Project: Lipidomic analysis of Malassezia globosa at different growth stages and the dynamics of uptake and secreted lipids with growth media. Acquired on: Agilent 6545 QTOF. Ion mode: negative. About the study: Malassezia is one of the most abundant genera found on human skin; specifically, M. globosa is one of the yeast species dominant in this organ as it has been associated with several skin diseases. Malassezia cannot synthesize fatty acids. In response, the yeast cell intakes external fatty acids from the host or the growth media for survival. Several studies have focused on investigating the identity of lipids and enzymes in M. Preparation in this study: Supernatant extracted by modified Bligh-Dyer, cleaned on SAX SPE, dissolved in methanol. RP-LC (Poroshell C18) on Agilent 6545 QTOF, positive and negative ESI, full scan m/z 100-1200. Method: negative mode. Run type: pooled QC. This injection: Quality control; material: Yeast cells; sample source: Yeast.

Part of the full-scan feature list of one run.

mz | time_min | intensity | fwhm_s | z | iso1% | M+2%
695.894 | 0.77 | 1.3e3 | 2 | - | - | -
162.839 | 0.77 | 1.0e3 | 3 | - | - | -
763.399 | 0.78 | 1.8e3 | 4 | 1 | 36 | -
719.373 | 0.78 | 1.7e3 | 4 | - | - | -
173.082 | 0.78 | 1.7e3 | 5 | - | - | -
807.424 | 0.78 | 1.6e3 | 5 | - | - | -
622.947 | 0.78 | 1.4e3 | 3 | - | - | -
514.326 | 0.78 | 1.1e3 | 3 | - | - | -
348.955 | 0.79 | 3.0e3 | 4 | 1 | 23 | -
682.913 | 0.79 | 2.4e3 | 3 | 1 | 52 | 41
742.880 | 0.79 | 1.5e3 | 4 | - | - | -
1090.596 | 0.79 | 1.3e3 | 3 | - | - | -
289.043 | 0.79 | 1.2e3 | 3 | - | - | -
288.988 | 0.79 | 3.0e3 | 4 | - | - | -
1309.725 | 0.79 | 2.9e3 | 3 | 1 | 70 | 29
1265.698 | 0.79 | 2.6e3 | 4 | 1 | 64 | -
1353.751 | 0.79 | 2.3e3 | 4 | 1 | 70 | 41
708.912 | 0.79 | 2.3e3 | 3 | 1 | 55 | 46
1441.802 | 0.79 | 1.6e3 | 4 | - | - | -
478.282 | 0.79 | 1.1e3 | 3 | - | - | -
341.037 | 0.79 | 1.1e3 | 4 | - | - | -
1177.644 | 0.80 | 2.9e3 | 4 | 1 | 48 | 32
1221.671 | 0.80 | 2.9e3 | 3 | 1 | 65 | 28
125.097 | 0.80 | 2.9e3 | 4 | - | - | -
460.271 | 0.80 | 1.7e3 | 5 | - | - | -
1397.776 | 0.80 | 1.7e3 | 4 | 1 | 95 | 35
496.058 | 0.80 | 1.3e3 | 3 | - | - | -
648.946 | 0.80 | 1.2e3 | 4 | 1 | 44 | -
197.808 | 0.80 | 1.0e3 | 3 | - | - | -
196.994 | 0.80 | 3.0e3 | 4 | - | - | -
248.972 | 0.80 | 2.6e3 | 17 | - | - | -
1133.619 | 0.80 | 2.3e3 | 4 | 1 | 61 | 28
694.897 | 0.80 | 1.2e3 | 5 | - | - | -
495.056 | 0.81 | 2.2e3 | 3 | - | - | -
497.053 | 0.81 | 2.1e3 | 3 | - | - | -
768.879 | 0.81 | 1.6e3 | 4 | 1 | 76 | 65
145.088 | 0.81 | 1.3e3 | 4 | - | - | -
662.962 | 0.81 | 1.2e3 | 4 | 1 | 46 | -
619.041 | 0.81 | 1.2e3 | 2 | - | - | -
617.045 | 0.81 | 1.2e3 | 3 | - | - | -
